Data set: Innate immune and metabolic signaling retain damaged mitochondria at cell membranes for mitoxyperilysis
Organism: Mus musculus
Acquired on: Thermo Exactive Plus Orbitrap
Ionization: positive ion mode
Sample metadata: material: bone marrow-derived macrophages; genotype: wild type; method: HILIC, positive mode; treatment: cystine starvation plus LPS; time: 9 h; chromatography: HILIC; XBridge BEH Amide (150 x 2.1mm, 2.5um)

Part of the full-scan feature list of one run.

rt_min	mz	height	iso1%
14.79	385.8993	2.5e5	-
14.79	464.9850	2.4e5	-
14.79	409.9845	2.3e5	-
14.83	356.9814	2.0e6	-
14.83	733.9938	1.7e6	7
14.83	362.9726	1.5e6	-
14.83	731.9967	1.4e6	8
14.83	106.0861	8.8e5	-
14.83	197.9726	8.0e5	-
14.83	737.9879	7.4e5	-
14.83	729.9996	7.3e5	-
14.83	240.7649	5.8e5	-
14.83	238.7677	5.5e5	-
14.83	330.0575	5.1e5	-
14.83	364.9697	4.0e5	-
14.83	99.5121	3.9e5	-
14.83	205.8620	3.3e5	-
14.83	415.9758	3.1e5	-
14.83	297.9288	2.7e5	-
14.83	201.9666	2.3e5	-
14.87	313.1206	8.6e5	-
14.87	322.0537	7.7e5	-
14.87	260.0523	7.4e5	-
14.87	333.8852	3.5e5	-
14.87	299.9266	3.2e5	-
14.87	135.9256	2.8e5	-
14.87	132.0612	2.7e5	-
14.91	248.0420	2.4e6	7
14.91	221.9973	2.4e6	-
14.91	263.0236	2.3e6	-
14.91	657.2328	2.0e6	26
14.91	259.1467	1.7e6	-
14.91	222.0967	1.7e6	-
14.91	144.0654	1.5e6	-
14.91	192.0686	1.4e6	-
14.91	353.1154	1.1e6	18
14.91	133.0988	1.1e6	-
14.91	126.0548	1.0e6	-
14.91	168.0653	1.0e6	-
14.91	146.1650	7.5e5	-
14.91	115.0752	7.4e5	-
14.91	223.9946	6.9e5	-
14.91	265.0207	6.9e5	-
14.91	269.0166	6.5e5	-
14.91	227.9903	6.3e5	-
14.91	245.0761	4.5e5	-
14.91	70.0651	4.4e5	-
14.91	80.0494	4.2e5	-
14.91	180.0863	4.0e5	-
14.91	116.0704	3.7e5	-
14.91	189.0575	3.5e5	-
14.91	165.0212	3.2e5	-
14.91	120.0110	3.2e5	-
14.91	127.0388	2.6e5	-
14.91	174.1122	2.6e5	-
14.91	147.0106	2.6e5	-
14.91	112.0178	2.4e5	-
14.91	209.0552	2.4e5	-
14.91	145.0494	2.4e5	-
14.91	270.0738	2.3e5	-
14.95	713.0639	2.7e6	10
14.95	711.0669	2.6e6	-
14.95	74.0963	1.9e6	-
14.95	709.0698	1.3e6	-
14.95	444.0554	1.2e6	-
14.95	292.1017	1.1e6	-
14.95	287.0431	1.1e6	-
14.95	111.0915	9.4e5	-
14.95	448.0496	8.2e5	-
14.95	85.0283	7.9e5	-
14.95	719.0551	5.9e5	-
14.95	128.0704	5.9e5	-
14.95	395.0464	4.8e5	-
14.95	139.1228	4.4e5	-
14.95	113.1071	4.2e5	-
14.95	389.0552	3.7e5	-
14.95	72.0807	3.6e5	-
14.95	450.0466	3.3e5	-
14.95	176.9536	2.6e5	-
14.95	171.9592	2.4e5	-
14.95	721.0524	2.3e5	-
14.99	111.0201	6.0e5	-
14.99	249.1260	5.8e5	-
14.99	144.1017	4.3e5	-
15.07	378.7279	1.0e6	-
15.07	262.8111	2.6e5	-
15.10	602.5741	1.7e6	-
15.10	840.3966	1.5e6	-
15.10	612.5582	1.4e6	-
15.10	544.6161	1.4e6	-
15.10	842.3937	1.3e6	-
15.10	898.3560	1.2e6	-
15.10	838.3995	1.1e6	-
15.10	788.4300	1.0e6	-
15.10	660.5319	1.0e6	-
15.10	320.7693	9.2e5	-
15.10	844.3908	8.3e5	-
15.10	896.3590	8.2e5	-
15.10	438.6836	7.3e5	-
15.10	554.6003	6.6e5	-
15.10	213.1457	3.0e5	-
15.10	123.9713	2.6e5	-
15.14	670.5174	1.4e6	-
15.14	146.1650	1.3e6	-
15.14	730.4721	3.9e5	-
15.14	790.4267	2.8e5	-
15.14	767.5040	2.7e5	-
15.18	722.4839	2.8e6	-
15.18	778.4446	2.1e6	10
15.18	836.4025	4.9e5	-
15.18	80.9288	3.8e5	-
15.18	763.5095	3.4e5	-
15.18	213.1093	2.7e5	-
15.22	726.4781	2.1e6	-
15.22	203.2226	1.8e6	-
15.22	720.4869	1.7e6	-
15.22	728.4751	1.2e6	-
15.22	121.9742	7.2e5	-
15.22	776.4476	5.1e5	-
15.22	129.1384	4.8e5	-
15.22	672.5144	4.8e5	-
15.22	319.1626	4.3e5	-
15.22	846.3878	3.7e5	-
15.22	765.5065	3.2e5	-
15.22	321.1583	2.3e5	-
15.22	259.1419	2.3e5	-
15.26	786.4329	2.3e6	-
15.26	552.6044	2.1e6	-
15.26	496.6425	8.1e5	-
15.26	243.0727	6.2e5	-
15.26	80.9667	4.9e5	-
15.26	614.5552	4.2e5	-
15.26	894.3621	3.8e5	-
15.26	245.0697	2.9e5	-
15.29	202.8559	1.1e6	-
15.29	752.5185	6.4e5	-
15.29	864.4414	5.7e5	-
15.29	520.6867	2.8e5	-
15.33	534.7464	3.0e6	-
15.33	598.6954	2.6e6	-
15.33	540.7376	2.4e6	-
15.33	592.7044	2.1e6	-
15.33	342.8167	2.0e6	-
15.33	482.7787	1.5e6	-
15.33	206.8935	1.2e6	-
15.33	208.8905	7.5e5	-
15.33	284.8584	6.6e5	-
15.33	297.0813	6.0e5	-
15.33	312.8668	2.8e5	-
15.33	118.0861	2.5e5	-
15.37	164.9477	3.1e6	-
15.37	470.9120	1.7e6	-
15.37	306.9057	1.5e6	-
15.37	232.9348	1.5e6	-
15.37	255.1309	5.3e5	-
15.37	316.1258	3.2e5	-
15.40	876.9302	2.8e6	37
15.40	90.9765	1.4e6	-
15.40	172.9795	1.4e6	-
15.40	74.0963	1.0e6	-
15.40	558.9489	9.6e5	-
15.40	299.0080	7.9e5	-
15.40	244.0785	7.4e5	-
15.40	287.9802	6.1e5	-
15.40	135.0026	4.9e5	-
15.40	82.0262	4.7e5	-
15.40	177.9907	4.3e5	-
15.40	104.9636	3.6e5	-
15.40	798.9215	3.3e5	-
15.40	340.0707	3.0e5	-
15.40	265.9985	2.9e5	-
15.40	289.9756	2.6e5	-
15.40	113.1071	2.3e5	-
15.40	247.0040	2.2e5	-
15.44	666.9897	2.3e6	45
15.44	358.0272	2.3e6	-
15.44	749.4925	1.4e6	113
15.44	522.0337	8.2e5	-
15.44	820.4727	7.9e5	-
15.44	604.0365	7.5e5	-
15.44	440.0303	6.4e5	-
15.44	626.4898	6.3e5	50
15.44	276.0244	6.2e5	-
15.44	640.9511	6.1e5	-
15.44	860.4743	5.9e5	-
15.44	277.1127	5.4e5	-
15.44	176.0655	5.4e5	-
15.44	359.1155	5.3e5	-
15.44	686.0375	4.7e5	-
15.44	615.9907	4.1e5	-
15.44	341.9960	4.0e5	-
15.44	451.9862	3.3e5	-
15.44	886.9587	3.1e5	-
15.44	861.9723	3.1e5	-
15.44	768.0399	3.0e5	-
15.44	293.2441	2.8e5	-
15.44	369.9831	2.7e5	-
15.44	100.1119	2.3e5	-
15.48	871.9951	3.0e6	42
15.48	707.9903	2.9e6	39
15.48	625.9878	1.8e6	50
15.48	336.9848	1.6e6	-
15.48	831.4963	1.5e6	93
15.48	708.4919	1.1e6	103
15.48	329.1050	5.4e5	-
15.48	804.9569	4.6e5	-
15.48	585.4891	3.7e5	-
15.48	754.0053	3.6e5	-
15.48	700.9829	2.4e5	-
15.48	203.1387	2.2e5	-
15.48	129.0520	2.2e5	-
15.52	203.0523	2.9e6	6
15.52	872.4970	1.4e6	87
15.52	441.2962	1.0e6	34
15.52	372.1105	7.1e5	-
15.52	269.1132	6.9e5	-
15.52	290.1080	4.5e5	-
15.52	444.9592	3.8e5	-
15.52	741.9845	3.6e5	-
15.52	410.9635	3.2e5	-
15.52	657.1164	3.0e5	-
15.52	90.6390	2.8e5	-
15.52	282.9488	2.6e5	-
15.52	677.9739	2.1e5	41
15.55	278.9530	1.9e6	-
15.55	790.4944	1.7e6	102
15.55	524.9622	1.5e6	16
15.55	199.0010	5.4e5	-
15.55	280.9532	5.0e5	-
15.55	157.9745	4.7e5	-
15.55	196.9505	4.4e5	-
15.55	608.9654	4.1e5	-
15.55	656.4679	3.9e5	-
15.55	529.0225	2.9e5	-
15.55	364.9515	2.9e5	-
15.55	420.1107	2.5e5	-
15.55	690.9669	2.4e5	-
15.55	359.9590	2.4e5	-
15.55	139.9877	2.4e5	-
15.55	200.9963	2.4e5	-
15.55	292.9587	2.1e5	-
15.59	360.9557	2.2e6	10
15.59	155.9740	1.6e6	-
15.59	442.9588	1.5e6	-
15.59	365.1922	1.5e6	23
15.59	390.1100	1.4e6	-
15.59	606.9648	1.1e6	-
15.59	197.0005	9.2e5	-
15.59	152.9482	8.1e5	-
15.59	688.9662	7.9e5	-
15.59	770.9687	6.8e5	15
15.59	146.9801	6.5e5	-
15.59	682.0184	5.8e5	-
15.59	154.9464	4.5e5	-
15.59	666.0000	3.7e5	-
15.59	672.0040	2.9e5	-
15.59	173.9846	2.7e5	-
15.59	88.0755	2.1e5	-
15.63	802.5168	2.8e6	11
15.63	843.5172	2.5e6	19
15.63	167.0313	2.4e6	-
15.63	884.5195	2.1e6	-
15.63	761.5147	2.1e6	14
15.63	233.0867	1.9e6	-
15.63	144.9820	1.3e6	-
15.63	315.0893	1.2e6	-
15.63	643.1007	8.4e5	-
15.63	509.1059	8.2e5	-
15.63	211.1049	7.4e5	-
15.63	193.1309	7.4e5	-
15.63	268.8827	6.4e5	-
15.63	561.0980	5.9e5	-
15.63	595.9736	4.0e5	-
15.63	105.0208	3.7e5	-
15.63	713.0042	3.0e5	-
15.63	186.9285	2.3e5	-
15.67	241.1153	2.3e6	-
15.67	345.0998	2.3e6	-
15.67	263.0972	1.9e6	-
15.67	427.1030	1.2e6	-
15.67	256.0085	1.1e6	-
15.67	234.0265	1.1e6	-
15.67	789.5423	1.0e6	-
15.67	830.5443	9.6e5	-
15.67	748.5408	8.8e5	-
15.67	707.5396	8.7e5	-
15.67	871.5446	8.0e5	-
15.67	591.1088	8.0e5	-
15.67	338.0111	6.8e5	-
15.67	584.0199	5.0e5	-
15.67	501.9947	4.4e5	-
15.67	583.9974	4.3e5	-
15.67	548.0203	4.2e5	-
15.67	831.0463	4.0e5	-
15.67	630.0219	3.9e5	-
15.67	258.0038	3.7e5	-
15.67	712.0246	3.2e5	-
15.67	268.9522	3.0e5	-
15.67	790.0440	2.9e5	-
15.67	89.5066	2.8e5	-
15.67	748.0231	2.1e5	-
15.70	390.0500	2.7e6	-
15.70	818.0718	2.4e6	27
15.70	383.1130	1.3e6	-
15.70	247.1022	1.1e6	-
15.70	494.0353	1.0e6	-
15.70	472.0532	1.0e6	-
15.70	636.0585	9.6e5	-
15.70	225.1205	9.1e5	-
15.70	329.1050	8.0e5	-
15.70	411.1077	7.6e5	-
15.70	477.0719	6.9e5	-
15.70	313.0659	6.7e5	-
15.70	740.0416	5.2e5	-
15.70	412.0321	5.2e5	-
15.70	248.0262	5.2e5	-
15.70	575.1140	5.0e5	-
15.70	302.0108	4.8e5	-
15.70	629.1210	4.8e5	-
15.70	493.1112	4.7e5	-
15.70	547.1198	4.6e5	-
15.70	718.0607	4.5e5	-
15.70	666.5394	4.0e5	-
15.70	872.0459	3.8e5	-
15.70	750.5274	3.3e5	-
15.70	236.0220	3.2e5	-
15.70	832.5312	3.1e5	-
15.70	502.0174	3.1e5	-
15.70	72.0807	2.6e5	-
15.70	422.0094	2.5e5	-
15.70	873.5312	2.5e5	-
15.74	473.0517	2.3e6	-
15.74	308.0471	1.4e6	-
15.74	883.0650	7.4e5	-
15.74	822.0414	7.1e5	-
15.74	740.4874	5.6e5	-
15.74	554.0554	5.2e5	-
15.74	658.0405	4.9e5	-
15.74	277.1126	4.1e5	-
15.74	312.0397	3.8e5	-
15.74	377.0608	3.3e5	-
15.78	891.0003	2.8e6	-
15.78	555.0542	2.4e6	17
15.78	785.0052	2.4e6	-
15.78	791.9882	2.0e6	-
15.78	867.0079	2.0e6	-
15.78	309.0459	1.9e6	-
15.78	555.9553	1.8e6	-
15.78	126.0218	1.6e6	-
15.78	309.9465	1.6e6	-
15.78	211.0120	1.4e6	-
15.78	719.0595	1.4e6	-
15.78	835.0137	1.3e6	-
15.78	391.9495	1.3e6	-
15.78	873.9905	1.3e6	-
15.78	702.0501	1.2e6	-
15.78	703.0029	1.2e6	-
15.78	473.9527	1.1e6	-
15.78	319.9754	1.1e6	-
15.78	637.9578	1.1e6	-
15.78	170.9849	1.1e6	-
15.78	719.9606	1.1e6	-
15.78	801.0621	1.0e6	-
15.78	801.9630	8.9e5	-
15.78	420.0139	8.6e5	-
15.78	629.5053	8.3e5	-
15.78	455.0437	7.8e5	-
15.78	483.9811	7.6e5	-
15.78	565.9835	7.1e5	-
15.78	883.9661	6.5e5	-
15.78	104.1069	5.6e5	-
15.78	781.0373	5.6e5	-
15.78	118.0861	5.3e5	-
15.78	557.9519	5.2e5	-
15.78	393.9464	5.2e5	-
15.78	822.4899	4.6e5	64
15.78	170.9826	4.5e5	-
15.78	721.9564	4.3e5	-
15.78	475.9497	4.3e5	-
15.78	699.4850	3.3e5	-
15.78	639.9541	3.2e5	-
15.78	803.9597	3.0e5	-
15.78	782.4876	2.8e5	108
15.78	185.1815	2.5e5	-
15.78	307.2233	2.4e5	-
15.82	793.5101	2.8e6	-
15.82	834.5120	2.7e6	23
15.82	875.5124	2.6e6	27
15.82	752.5082	2.3e6	-
15.82	711.5076	1.5e6	67
15.82	876.0137	1.3e6	53
15.82	794.0114	1.1e6	-
15.82	670.5070	1.1e6	-
15.82	753.0103	1.0e6	-
15.82	298.0210	2.8e5	-
15.82	864.4885	2.6e5	-
15.85	709.5272	2.5e5	-
15.85	800.0635	2.1e5	-
15.89	183.0990	2.7e6	-
15.89	472.1131	2.4e6	-
